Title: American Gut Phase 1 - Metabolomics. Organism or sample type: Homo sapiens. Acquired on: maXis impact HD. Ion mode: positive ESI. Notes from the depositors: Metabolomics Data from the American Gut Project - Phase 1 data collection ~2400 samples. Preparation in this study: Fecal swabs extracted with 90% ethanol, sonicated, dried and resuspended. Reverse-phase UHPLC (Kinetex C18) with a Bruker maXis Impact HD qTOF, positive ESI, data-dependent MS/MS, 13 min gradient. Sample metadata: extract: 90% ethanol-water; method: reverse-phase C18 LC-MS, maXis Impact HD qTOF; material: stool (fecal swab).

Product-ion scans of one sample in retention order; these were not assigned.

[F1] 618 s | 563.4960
97.0991: 8; 153.1636: 7; 263.2340: 14; 282.2852: 9; 515.3284: 9; 560.3783: 10; 560.4073: 14; 560.5167: 21; 561.3242: 100; 561.3933: 29.

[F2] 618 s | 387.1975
241.0972: 3; 248.0837: 2; 279.0841: 3; 323.1503: 3; 341.1919: 13; 384.2770: 4; 385.1791: 3; 385.2555: 18; 385.2913: 17; 387.1974: 100.

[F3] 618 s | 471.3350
89.0602: 52; 149.1303: 45; 201.0523: 57; 321.1230: 47; 351.2505: 45; 410.3881: 43; 468.3506: 97; 468.4234: 100; 468.5327: 48; 469.3137: 90.

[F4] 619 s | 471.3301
158.9610: 6; 174.1042: 4; 177.1109: 5; 197.1189: 5; 222.9872: 7; 304.9653: 5; 349.2014: 4; 381.8007: 4; 469.4267: 7; 471.3254: 100.

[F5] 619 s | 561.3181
190.9074: 6; 221.8162: 5; 263.2352: 8; 282.2772: 12; 469.3114: 6; 479.2595: 6; 517.6270: 8; 559.3809: 100; 559.5091: 25; 561.3262: 88.

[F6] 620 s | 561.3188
117.0897: 4; 155.1079: 5; 400.2357: 5; 415.2322: 4; 515.3289: 4; 545.5682: 4; 559.1654: 5; 559.3793: 76; 559.5196: 41; 561.3251: 100.

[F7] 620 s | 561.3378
165.1600: 7; 205.1817: 8; 255.0608: 5; 263.2391: 7; 412.2741: 6; 469.3097: 5; 515.3378: 7; 517.2979: 6; 559.3782: 100; 559.5188: 50.

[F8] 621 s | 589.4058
198.1223: 8; 247.1663: 8; 301.2193: 9; 437.9631: 9; 586.9020: 9; 587.0464: 12; 587.3577: 10; 587.4152: 17; 587.5492: 100; 589.4138: 22.

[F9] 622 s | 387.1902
133.0830: 6; 283.1580: 6; 284.1356: 6; 339.2079: 6; 341.1936: 16; 342.1944: 16; 385.1375: 7; 385.2568: 100; 385.2971: 32.

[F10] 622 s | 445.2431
123.0401: 7; 140.0434: 5; 209.1515: 5; 228.2268: 5; 337.2164: 5; 342.1816: 8; 399.2305: 6; 443.2947: 18; 443.3332: 20; 445.2425: 100.

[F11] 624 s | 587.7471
87.0447: 77; 174.9533: 100; 236.0636: 72; 248.1702: 80; 313.8293: 82; 354.9649: 74; 382.9346: 97; 575.3896: 85; 585.5187: 82; 586.0320: 85.

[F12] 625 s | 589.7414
81.0275: 8; 247.1758: 10; 272.1967: 12; 310.3120: 12; 454.7448: 8; 543.3542: 13; 586.4620: 8; 587.4168: 22; 587.5487: 100; 589.7479: 84.

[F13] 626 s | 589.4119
115.1082: 6; 157.1236: 8; 282.2635: 10; 327.3383: 10; 525.3258: 8; 539.2374: 7; 573.4082: 7; 587.4073: 19; 587.5497: 100; 589.4136: 60.

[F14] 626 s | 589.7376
173.1539: 19; 243.1833: 23; 290.2442: 11; 301.7244: 16; 373.2124: 10; 585.2389: 13; 587.4211: 15; 587.4826: 13; 587.5417: 97; 589.7396: 100.

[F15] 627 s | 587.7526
85.0999: 63; 115.1104: 62; 158.9600: 54; 173.1530: 73; 214.1502: 52; 266.8465: 92; 282.2791: 100; 299.2955: 52; 301.2277: 75; 538.5116: 63.

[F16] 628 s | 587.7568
95.0919: 61; 115.1121: 48; 173.1341: 48; 283.2946: 100; 284.2867: 49; 341.7395: 63; 487.3138: 49; 492.0940: 48; 585.3939: 48; 586.0330: 54.

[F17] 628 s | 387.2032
215.1765: 4; 301.2918: 6; 322.9646: 5; 338.3435: 4; 341.1916: 22; 342.2200: 6; 385.2169: 4; 385.2578: 40; 385.2966: 16; 387.1997: 100.

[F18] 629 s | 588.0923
151.0073: 66; 206.1341: 100; 247.1647: 92; 272.1931: 89; 284.2862: 68; 309.8140: 76; 524.3281: 79; 538.5275: 68; 585.3773: 87; 586.5018: 68.

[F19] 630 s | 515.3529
139.0696: 3; 205.0837: 3; 345.2434: 3; 448.6963: 3; 453.2013: 3; 471.0564: 3; 511.0663: 4; 512.3933: 3; 513.3711: 6; 515.3594: 100.
